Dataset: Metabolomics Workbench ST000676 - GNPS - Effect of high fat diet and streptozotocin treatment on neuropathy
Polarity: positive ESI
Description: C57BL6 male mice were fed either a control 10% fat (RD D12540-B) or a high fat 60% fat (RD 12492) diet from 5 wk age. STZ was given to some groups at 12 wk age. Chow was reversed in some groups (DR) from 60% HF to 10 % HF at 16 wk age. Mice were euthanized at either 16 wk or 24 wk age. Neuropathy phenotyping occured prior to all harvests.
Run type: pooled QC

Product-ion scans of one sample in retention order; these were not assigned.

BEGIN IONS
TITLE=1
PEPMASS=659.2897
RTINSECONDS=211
129.0991 1
269.2013 1
301.1358 5
381.4199 2
413.2588 2
571.3176 4
598.1734 4
599.4617 4
618.1831 2
621.4615 4
623.4164 8
624.4594 5
650.9628 3
659.2802 100
END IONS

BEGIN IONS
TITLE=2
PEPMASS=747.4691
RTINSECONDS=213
184.0715 5
276.0986 6
400.1600 5
438.2068 9
506.1923 34
506.2280 7
562.2604 37
600.3137 5
618.3122 100
674.3809 42
685.4324 6
729.5240 12
730.4586 29
747.4728 66
END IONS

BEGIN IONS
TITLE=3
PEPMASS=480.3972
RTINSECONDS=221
88.1119 56
89.1152 23
90.0890 2
90.1183 2
167.9944 15
391.3002 2
417.3650 2
439.2312 2
445.3701 3
462.2467 7
462.2750 2
463.3853 12
463.4153 3
480.3952 100
END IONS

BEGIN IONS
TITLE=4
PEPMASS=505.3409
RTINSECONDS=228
59.0625 16
115.0824 5
133.0620 5
149.0262 5
150.0229 2
337.2311 6
338.2145 5
392.2917 8
423.3238 3
429.3695 2
447.3784 14
449.1213 3
488.2898 10
505.3422 100
END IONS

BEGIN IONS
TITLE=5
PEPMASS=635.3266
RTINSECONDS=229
163.1109 2
219.1754 4
223.0516 1
271.2006 1
279.1176 2
335.1770 2
355.2101 1
361.0996 1
467.1395 6
523.2010 12
579.2662 18
617.4445 1
618.4428 1
635.3215 100
END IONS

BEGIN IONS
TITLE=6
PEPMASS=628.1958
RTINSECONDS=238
207.0311 5
223.0628 24
241.0735 4
266.9990 16
281.0512 17
297.0810 8
341.0194 15
355.0708 85
371.1022 100
429.0901 13
445.1218 31
593.1588 8
611.1706 7
628.1944 81
END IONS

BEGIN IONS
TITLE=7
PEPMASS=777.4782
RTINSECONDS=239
163.1088 4
179.1080 8
217.1581 5
219.1727 40
524.2764 19
564.3362 4
592.2758 4
630.3260 5
648.3283 41
686.3807 7
704.3924 19
742.4366 5
759.5723 5
777.4841 100
END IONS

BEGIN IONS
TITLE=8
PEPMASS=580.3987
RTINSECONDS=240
119.0857 31
133.0638 3
184.0732 6
293.2112 3
301.1401 86
302.1447 86
413.2650 2
429.3106 5
443.2665 3
443.2908 4
544.4952 4
562.4953 12
563.3757 100
563.4985 4
END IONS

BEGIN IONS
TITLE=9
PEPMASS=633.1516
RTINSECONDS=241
124.9964 1
184.0732 8
357.0803 1
374.1029 3
375.0927 3
376.0869 1
498.1487 3
526.9703 1
571.0441 1
571.1679 1
571.1998 2
601.4639 3
616.1779 9
633.1580 100
END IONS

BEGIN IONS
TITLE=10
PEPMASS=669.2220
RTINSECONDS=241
59.0615 13
219.1752 53
261.2335 3
279.0932 10
279.1012 3
279.1388 3
301.1383 2
413.2750 8
596.3683 17
607.0208 2
633.4025 5
637.4192 2
652.3157 6
669.2253 100
END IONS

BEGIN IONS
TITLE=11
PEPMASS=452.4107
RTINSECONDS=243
59.0644 4
95.0877 2
156.1395 3
174.1489 5
239.1554 2
261.2501 2
275.2777 2
319.2647 2
333.2832 4
399.3607 7
417.3731 100
434.3757 3
435.3860 67
452.4116 18
END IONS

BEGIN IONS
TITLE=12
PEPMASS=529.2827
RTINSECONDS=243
139.1206 8
195.1093 2
223.0490 3
271.1949 3
335.1758 4
413.2692 4
417.1574 3
417.2444 2
469.3087 2
473.2208 38
473.3061 3
494.3890 5
512.4549 3
529.2831 100
END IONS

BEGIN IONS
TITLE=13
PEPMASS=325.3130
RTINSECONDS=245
71.0834 11
81.0734 24
88.1139 64
93.0704 13
149.0201 36
201.1381 37
224.0623 10
242.1887 10
262.9047 32
280.1660 17
284.1553 44
284.9589 33
285.1841 100
308.2542 23
END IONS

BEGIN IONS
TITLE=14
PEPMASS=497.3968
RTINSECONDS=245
59.0616 30
62.9809 5
184.0684 6
302.1517 10
402.3836 5
414.2726 32
415.2712 56
415.2916 22
429.2304 25
453.2802 31
479.3252 8
479.3547 10
480.4034 28
497.4035 100
END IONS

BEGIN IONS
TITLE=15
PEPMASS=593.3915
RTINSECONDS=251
277.2159 22
280.2497 44
396.3730 33
429.2444 19
476.3854 28
481.1496 42
489.2478 27
537.2388 26
557.4512 22
558.4363 22
558.4619 29
576.3635 27
576.4619 100
576.4888 19
END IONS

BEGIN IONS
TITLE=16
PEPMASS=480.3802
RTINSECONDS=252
88.1122 30
89.1157 13
153.0525 2
167.9919 4
266.1821 2
279.1935 2
280.2009 2
313.2515 3
322.2489 2
419.3665 2
420.3545 13
445.3612 2
462.3665 7
480.3850 100
END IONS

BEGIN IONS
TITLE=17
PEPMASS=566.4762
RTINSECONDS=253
88.1128 11
135.1160 1
147.1164 2
161.1321 3
175.1457 2
229.1880 1
233.2255 2
243.2113 2
369.3510 100
415.2772 2
479.3780 2
531.4360 1
549.3460 2
549.4451 3
END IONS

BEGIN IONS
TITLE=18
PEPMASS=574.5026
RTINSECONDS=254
149.0233 37
205.0856 32
279.1580 100
279.2365 1
296.1871 4
367.3596 1
401.4163 4
419.4250 14
437.4340 29
465.4320 15
521.4507 5
539.4644 13
557.4706 41
END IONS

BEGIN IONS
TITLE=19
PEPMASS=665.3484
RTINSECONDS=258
119.0858 14
133.0626 14
235.1450 5
237.1626 28
279.1252 8
411.1820 10
429.1937 8
441.1884 9
531.2710 9
545.2589 6
603.4446 11
648.3715 5
648.5327 4
665.3480 100
END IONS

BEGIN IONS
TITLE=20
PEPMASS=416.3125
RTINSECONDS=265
88.1141 6
107.0493 9
135.0799 38
191.1410 25
193.1212 13
247.2065 9
249.1877 12
287.1628 28
343.2303 47
381.2318 4
381.3392 6
399.2616 4
399.3483 23
416.3155 100
END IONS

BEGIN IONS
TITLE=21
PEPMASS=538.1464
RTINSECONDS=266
191.0002 2
207.0318 36
223.0629 100
225.0423 2
281.0509 73
297.0846 14
299.0617 18
397.3695 11
503.1090 8
503.3789 3
503.4492 4
521.1209 47
521.4059 4
538.1459 54
END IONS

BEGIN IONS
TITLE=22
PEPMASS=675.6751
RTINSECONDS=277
184.0715 39
184.1635 3
185.0752 13
186.0769 6
303.3049 5
321.3115 11
338.3423 100
397.2985 4
557.1686 2
615.3416 3
616.1644 9
616.1851 12
657.5278 3
675.6757 38
END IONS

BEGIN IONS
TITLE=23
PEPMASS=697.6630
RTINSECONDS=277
184.0721 7
360.3246 100
413.2711 4
514.4482 7
580.5338 8
582.5429 19
637.4416 4
638.1516 14
638.4519 19
638.4910 3
656.2730 5
656.2996 11
680.5258 3
697.6555 12
END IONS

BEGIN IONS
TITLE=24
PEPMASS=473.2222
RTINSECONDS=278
117.0098 3
147.0204 17
147.1171 4
159.0202 3
165.0308 7
210.9922 5
225.0672 2
229.0027 7
305.0349 8
361.0977 18
361.1956 2
387.1506 2
417.1596 100
473.2223 44
END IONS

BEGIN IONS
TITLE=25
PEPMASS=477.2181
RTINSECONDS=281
147.1161 3
159.0801 3
193.0398 4
213.1620 5
215.1428 14
223.0516 20
243.1730 6
271.2055 24
279.1147 39
305.0331 20
335.1768 65
361.0972 51
417.1598 100
477.2146 10
END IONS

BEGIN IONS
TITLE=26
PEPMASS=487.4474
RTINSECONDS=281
59.0621 31
97.0744 15
367.2893 12
427.2613 16
427.2784 19
469.3608 100
469.4413 20
END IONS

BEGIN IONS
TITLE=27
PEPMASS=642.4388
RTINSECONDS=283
119.0857 2
336.1753 1
385.2986 2
456.1245 1
505.3521 3
511.1930 4
512.1951 9
513.1959 10
568.2655 4
569.2596 9
624.3247 3
625.3244 100
625.4186 8
642.4436 6
END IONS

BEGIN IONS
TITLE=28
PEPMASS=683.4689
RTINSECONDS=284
336.1804 3
454.1259 4
455.1313 4
500.4447 3
509.1868 3
510.1902 12
511.1930 18
566.2532 6
567.2505 17
621.3114 5
622.3135 20
623.3175 100
624.4382 5
643.2931 5
END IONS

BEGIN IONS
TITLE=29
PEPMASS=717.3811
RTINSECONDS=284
97.0771 26
184.0736 39
510.1754 2
566.2527 5
566.3109 2
616.1770 5
621.3040 3
622.3124 29
639.3405 6
639.3721 2
659.2471 1
681.5184 1
700.3104 2
717.3832 100
END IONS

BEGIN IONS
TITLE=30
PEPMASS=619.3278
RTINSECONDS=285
279.1166 100
END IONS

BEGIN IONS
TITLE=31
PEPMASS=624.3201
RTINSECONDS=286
223.0520 2
224.0556 2
225.0549 2
280.1186 2
336.1818 2
337.1877 2
455.1301 4
456.1341 3
510.1865 2
511.1905 10
512.1954 15
567.2588 4
568.2545 16
624.3213 100
END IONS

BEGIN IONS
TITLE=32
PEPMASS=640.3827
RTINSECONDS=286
223.0516 3
280.1174 4
335.1771 3
336.1809 5
337.1830 4
454.1264 6
455.1289 7
509.1856 3
510.1893 17
511.1911 25
566.2513 10
567.2540 30
622.3149 7
623.3159 100
END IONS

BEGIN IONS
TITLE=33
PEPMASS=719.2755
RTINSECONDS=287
99.0923 1
184.0730 14
325.0883 1
367.0959 1
451.1663 1
603.1968 1
659.2584 2
701.5582 2
719.2800 100
END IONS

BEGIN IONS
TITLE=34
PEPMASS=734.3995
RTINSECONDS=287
113.0731 1
114.0912 4
279.1135 1
335.1725 2
433.1447 1
453.1299 1
509.1873 7
565.2426 3
621.3060 100
END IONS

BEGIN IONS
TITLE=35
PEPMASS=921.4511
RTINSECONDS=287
301.1405 17
643.2944 100
921.4427 70
END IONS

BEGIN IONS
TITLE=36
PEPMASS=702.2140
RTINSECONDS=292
184.0719 27
223.0627 10
266.9982 6
281.0517 11
297.0820 7
315.0938 3
341.0177 17
355.0702 43
371.1011 50
429.0882 34
445.1205 34
643.2950 9
667.1763 12
702.2155 100
END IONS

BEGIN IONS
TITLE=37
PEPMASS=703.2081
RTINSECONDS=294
184.0727 44
341.0188 7
355.0706 18
356.0726 19
371.1026 18
372.1043 25
429.0889 9
430.0901 16
445.1233 11
446.1198 18
643.2941 20
644.2983 9
668.1774 11
703.2162 100
END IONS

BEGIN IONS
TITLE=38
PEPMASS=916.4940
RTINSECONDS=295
279.1591 3
509.1877 4
565.2476 8
621.3127 100
638.3378 41
916.5064 13
END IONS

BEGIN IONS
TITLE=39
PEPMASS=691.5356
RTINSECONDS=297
184.0740 5
301.1409 33
413.2676 100
691.5392 22
END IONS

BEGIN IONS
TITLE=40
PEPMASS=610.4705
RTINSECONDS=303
125.1392 1
165.0893 31
180.0882 2
184.0710 2
355.0711 4
429.3730 3
431.3890 100
494.2474 2
550.3213 4
592.4700 2
592.4863 1
593.4143 2
593.4404 11
610.4677 83
END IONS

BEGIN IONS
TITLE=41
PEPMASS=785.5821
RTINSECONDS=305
184.0732 12
185.0767 2
282.2869 2
389.2696 2
523.9563 1
638.4709 1
683.2462 1
697.5254 2
698.5253 2
700.5444 1
725.3072 1
767.5773 29
768.5415 4
785.5906 100
END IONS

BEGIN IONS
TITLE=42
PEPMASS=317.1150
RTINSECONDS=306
59.0624 3
98.9786 5
102.0862 1
128.9522 4
213.0421 3
256.9672 18
258.2536 8
298.9550 4
317.1144 100
END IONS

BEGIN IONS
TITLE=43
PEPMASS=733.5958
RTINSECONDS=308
184.0733 24
675.5455 100
733.5983 17
END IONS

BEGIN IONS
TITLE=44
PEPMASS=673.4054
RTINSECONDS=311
59.0584 49
184.0779 82
241.2510 36
302.1411 30
337.2769 32
375.3259 33
502.3622 52
504.3603 26
613.4291 29
615.1957 100
638.5012 44
655.4348 44
656.4415 30
656.4748 89
END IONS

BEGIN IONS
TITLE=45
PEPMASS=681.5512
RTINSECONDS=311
59.0639 1
184.0777 1
335.1785 1
468.4779 1
474.4669 1
492.4894 1
498.4826 10
509.1796 2
565.2386 2
565.2675 1
621.3087 14
622.4799 21
639.3240 2
681.5513 100
END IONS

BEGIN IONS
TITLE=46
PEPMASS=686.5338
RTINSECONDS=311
149.0215 37
167.0329 7
184.0720 28
205.0852 8
261.1544 4
279.1596 33
391.2830 100
408.3137 3
514.4588 15
638.4510 30
645.2990 3
675.5405 78
676.5518 7
686.5297 18
END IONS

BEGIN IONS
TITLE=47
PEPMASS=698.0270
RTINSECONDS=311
146.9812 3
475.4728 1
492.4741 2
493.4819 2
514.4598 50
515.4649 52
638.1666 4
638.4523 75
639.4559 100
696.3002 3
698.0248 13
END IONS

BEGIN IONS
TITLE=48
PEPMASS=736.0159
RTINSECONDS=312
184.0724 52
514.4807 12
595.5015 18
618.1907 14
639.4413 11
676.4827 15
677.5546 75
678.5037 100
697.5032 16
697.5349 12
698.5220 20
698.5543 25
706.0110 40
736.0186 74
END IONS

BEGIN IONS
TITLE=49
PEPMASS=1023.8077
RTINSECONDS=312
518.4788 18
518.5023 10
519.5018 47
675.5231 9
675.5577 19
675.6038 9
697.5156 50
861.6306 18
961.4512 11
964.2979 11
992.6364 19
1005.6464 100
1005.6865 19
1023.8050 38
END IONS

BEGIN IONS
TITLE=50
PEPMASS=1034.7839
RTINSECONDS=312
413.2490 8
413.2685 56
414.2732 63
638.4424 21
643.2808 12
643.3063 15
644.2951 100
697.4878 9
697.5334 62
698.5254 13
698.5670 13
895.2534 13
974.3783 11
999.6368 8
END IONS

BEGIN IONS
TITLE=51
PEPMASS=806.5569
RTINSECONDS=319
184.0722 15
541.4776 2
550.3497 2
650.4371 2
660.4626 2
661.4671 32
665.4742 5
706.4670 2
723.5478 2
724.5400 21
747.5009 2
748.5493 5
760.5493 2
806.5560 100
END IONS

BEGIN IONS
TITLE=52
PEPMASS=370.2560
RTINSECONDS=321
118.9209 5
136.9291 4
162.9464 24
184.0707 2
222.0197 6
262.2460 6
262.2622 5
266.1475 2
286.1698 2
353.2425 2
353.3274 2
361.2486 24
361.7660 2
370.2562 100
END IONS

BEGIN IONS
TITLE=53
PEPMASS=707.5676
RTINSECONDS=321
184.0729 2
186.0756 1
317.1154 1
429.2345 2
494.4820 1
494.5045 1
500.4838 1
518.5085 1
524.5026 10
648.4916 18
690.4050 1
707.5666 100
END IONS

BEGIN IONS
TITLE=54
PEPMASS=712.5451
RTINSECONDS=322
184.0728 20
500.4754 3
518.4962 2
529.4892 5
540.4764 12
541.4991 2
653.4800 8
664.4761 21
695.5027 4
695.5504 2
700.5146 3
701.5598 86
702.5656 9
712.5378 100
END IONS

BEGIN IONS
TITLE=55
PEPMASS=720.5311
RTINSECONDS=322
184.0714 7
185.0774 2
313.1376 2
500.4822 4
518.4935 7
558.5008 2
616.1800 2
618.1881 2
621.3486 17
680.4479 4
690.9940 7
691.4953 1
718.2664 2
720.5322 100
END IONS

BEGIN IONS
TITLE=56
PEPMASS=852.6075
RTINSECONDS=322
184.0732 9
575.4990 36
667.4218 2
667.4578 1
693.3638 1
707.4605 2
752.4312 1
793.5570 1
794.5314 1
806.5066 1
834.6011 54
835.5168 4
835.5568 2
852.5956 100
END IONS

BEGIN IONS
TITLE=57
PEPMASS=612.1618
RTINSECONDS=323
207.0334 10
223.0643 20
266.9964 3
281.0506 70
297.0799 46
299.0622 7
355.0733 66
371.1076 5
373.0780 8
487.0480 3
577.4769 3
595.1425 22
595.3433 7
612.1664 100
END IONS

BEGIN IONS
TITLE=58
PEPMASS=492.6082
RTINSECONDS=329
71.0851 1
100.1145 2
101.1057 1
101.1163 1
102.1274 100
149.0207 9
165.0915 2
167.0359 4
195.1226 1
301.1434 6
369.0181 4
391.2886 13
411.0851 5
475.2799 3
END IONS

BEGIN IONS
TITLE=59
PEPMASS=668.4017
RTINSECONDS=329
159.0845 4
195.0773 2
215.1432 7
231.0786 3
253.1228 4
271.2169 3
309.1853 3
339.2948 2
533.4372 3
539.2476 7
539.2720 9
595.3235 30
633.5193 8
651.3802 100
END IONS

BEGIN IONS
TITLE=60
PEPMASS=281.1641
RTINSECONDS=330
57.0716 1
93.0326 2
121.0275 5
122.0302 4
123.0351 4
149.0225 61
150.0244 79
151.0279 100
205.0845 5
206.0892 10
207.0902 21
281.1643 27
END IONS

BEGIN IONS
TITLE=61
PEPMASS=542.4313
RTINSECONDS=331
88.1116 1
114.0660 26
165.0916 2
196.9861 1
225.0067 4
237.0403 1
253.0429 2
262.1123 1
353.2826 1
507.3293 13
507.3553 2
525.3336 1
540.7111 1
542.4310 100
END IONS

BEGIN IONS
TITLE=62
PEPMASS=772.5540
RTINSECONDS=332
184.0728 10
528.4824 1
529.4706 1
652.4833 1
653.4737 4
711.5421 3
712.4895 1
712.5465 31
712.6074 1
713.5014 1
737.5172 2
770.1019 1
772.5505 100
END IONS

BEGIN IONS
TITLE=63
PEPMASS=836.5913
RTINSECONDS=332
165.0896 15
184.0733 22
429.3729 23
446.4138 6
490.2947 9
593.4436 6
711.5254 8
715.4424 5
754.5374 19
776.5374 22
777.4735 5
778.5364 100
792.5133 14
818.6074 56
END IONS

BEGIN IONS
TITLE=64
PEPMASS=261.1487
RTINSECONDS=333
54.9859 11
59.0630 23
98.9736 82
99.9754 23
99.9817 34
140.0053 9
142.0888 9
158.9978 100
159.0323 19
159.9994 29
174.1158 30
200.0538 32
201.0641 43
END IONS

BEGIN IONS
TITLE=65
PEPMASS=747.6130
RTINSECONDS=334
184.0725 34
301.1409 15
469.3593 9
491.3522 1
684.4943 1
689.5602 70
729.5920 5
741.5746 1
742.5510 2
742.5824 1
743.5803 1
747.6043 100
END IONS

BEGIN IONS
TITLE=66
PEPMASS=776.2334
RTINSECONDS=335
223.0629 5
281.0515 15
297.0829 5
341.0177 14
355.0719 34
371.1023 39
429.0891 21
445.1214 22
503.1069 17
519.1408 5
593.4553 21
717.4467 27
741.1948 17
776.2357 100
END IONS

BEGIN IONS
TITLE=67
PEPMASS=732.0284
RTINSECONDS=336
86.0962 1
125.0005 3
184.0729 100
185.0763 22
186.0787 4
652.4768 2
711.5485 5
730.2219 3
END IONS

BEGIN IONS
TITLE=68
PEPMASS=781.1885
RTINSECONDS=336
184.0727 100
185.0763 15
781.1974 72
END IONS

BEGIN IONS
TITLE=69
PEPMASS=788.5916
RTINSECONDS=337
184.0732 12
599.5071 1
730.5398 100
788.5945 28
END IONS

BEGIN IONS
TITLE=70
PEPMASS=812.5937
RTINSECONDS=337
184.0731 12
569.4509 1
752.5204 5
754.5403 100
794.6099 10
812.5837 49
END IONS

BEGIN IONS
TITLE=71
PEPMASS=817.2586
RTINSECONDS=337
59.0621 4
179.1066 6
184.0741 11
219.1740 14
470.2319 2
564.3218 2
582.3441 2
688.3868 2
688.4100 3
730.5411 100
744.4651 4
744.5098 2
800.5222 13
817.2548 91
END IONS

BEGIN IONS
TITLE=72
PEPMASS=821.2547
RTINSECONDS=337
184.0791 11
431.2202 13
637.4889 14
638.5011 13
638.5457 11
739.5670 11
753.5023 12
762.4529 15
763.5648 14
790.0272 10
802.5369 10
804.4999 12
814.5204 10
821.2606 100
END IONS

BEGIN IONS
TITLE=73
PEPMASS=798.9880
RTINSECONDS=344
113.1326 6
149.0241 36
184.0740 77
209.0817 7
279.1593 20
391.2848 100
392.2862 21
697.2903 7
738.5576 10
740.5151 10
763.5945 10
778.5007 7
778.5637 14
798.9933 27
END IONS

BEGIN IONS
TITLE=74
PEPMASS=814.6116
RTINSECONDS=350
184.0728 11
756.5551 100
814.6068 28
END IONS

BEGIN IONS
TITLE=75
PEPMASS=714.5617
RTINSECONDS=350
184.0727 27
520.5047 2
542.4912 13
543.4872 1
573.5020 2
666.4837 31
667.4868 2
703.5757 100
704.5842 7
714.5550 25
END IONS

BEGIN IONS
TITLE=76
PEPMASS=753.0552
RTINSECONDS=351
184.0732 40
524.3143 3
542.4753 4
542.5005 8
619.4690 11
666.4827 23
703.5773 66
704.5690 3
704.6027 6
725.5559 100
726.5468 4
726.5761 7
743.4541 12
753.0521 19
END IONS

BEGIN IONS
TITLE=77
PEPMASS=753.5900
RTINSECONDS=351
184.0728 31
542.4912 7
619.4847 4
620.4764 4
666.4784 8
703.5753 25
704.5848 18
705.5862 3
725.5632 27
726.5585 26
726.5982 3
727.5803 5
743.4739 5
753.5790 100
END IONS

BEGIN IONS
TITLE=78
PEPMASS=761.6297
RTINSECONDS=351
184.0737 22
703.5774 100
761.6270 17
END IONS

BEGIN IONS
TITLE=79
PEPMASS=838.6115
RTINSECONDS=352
184.0733 10
780.5569 100
838.6087 25
END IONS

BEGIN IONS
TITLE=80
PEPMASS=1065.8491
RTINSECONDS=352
184.0730 12
542.4907 2
666.4839 8
667.4812 1
703.5771 100
704.5798 13
725.5580 60
726.5648 8
1065.8505 24
END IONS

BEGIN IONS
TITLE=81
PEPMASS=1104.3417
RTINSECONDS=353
184.0722 10
542.4955 3
666.4889 11
703.5754 100
704.5774 17
725.5613 88
726.5602 18
727.5527 4
779.5662 4
780.5515 10
802.4867 2
802.5441 14
803.5344 3
1104.3385 43
END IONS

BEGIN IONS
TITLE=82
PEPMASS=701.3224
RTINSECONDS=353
184.0736 100
383.3105 2
415.3352 2
549.3936 5
550.3941 5
550.4144 2
666.5170 2
683.5579 2
684.4692 12
END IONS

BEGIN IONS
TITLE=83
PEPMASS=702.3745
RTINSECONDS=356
124.9967 2
184.0749 100
185.0635 1
185.0762 5
282.2815 19
308.3020 7
561.5076 1
685.4419 3
685.5214 1
685.5538 2
685.5897 3
END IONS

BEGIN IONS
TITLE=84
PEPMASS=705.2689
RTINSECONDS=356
86.0968 1
124.9995 3
184.0736 100
185.0767 38
186.0780 16
687.5739 6
703.3329 3
END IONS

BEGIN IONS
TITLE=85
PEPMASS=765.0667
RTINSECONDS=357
184.0729 26
542.4865 11
621.4808 13
624.5136 3
666.4838 19
667.4996 3
706.5396 74
707.5477 49
725.5627 100
726.5683 13
744.5500 5
745.4749 10
756.5560 25
757.5613 3
END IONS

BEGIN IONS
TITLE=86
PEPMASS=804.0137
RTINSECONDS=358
146.9807 6
184.0732 19
465.2379 2
599.5057 15
621.4862 78
744.5494 4
745.4781 100
745.5555 55
746.5602 4
778.5423 2
782.5676 12
783.5728 13
784.5839 5
801.9838 3
END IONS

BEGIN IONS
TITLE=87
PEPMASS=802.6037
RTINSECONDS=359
184.0733 14
219.1744 17
220.1775 7
619.4717 10
743.4695 10
744.5578 100
782.5765 6
785.5336 5
798.5635 1
END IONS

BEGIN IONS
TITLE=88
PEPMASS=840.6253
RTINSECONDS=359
184.0734 10
782.5723 100
840.6224 28
END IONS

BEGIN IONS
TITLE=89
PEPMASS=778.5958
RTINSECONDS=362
146.9814 8
184.0733 23
568.5071 9
573.4861 15
595.4692 94
621.4903 9
692.5005 14
693.5023 12
719.4650 100
745.4764 9
746.4861 8
751.5753 63
752.5765 55
753.5810 7
END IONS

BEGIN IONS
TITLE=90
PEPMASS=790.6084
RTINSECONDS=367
184.0730 17
369.3510 17
404.3871 8
649.5212 9
732.5535 100
END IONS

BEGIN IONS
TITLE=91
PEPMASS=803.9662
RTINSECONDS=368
184.0733 95
185.0750 8
219.1722 7
220.1763 7
413.2646 28
444.2324 4
603.5283 5
621.4868 29
745.4727 32
780.5458 4
782.5724 89
783.5765 100
784.5618 15
784.5959 12
END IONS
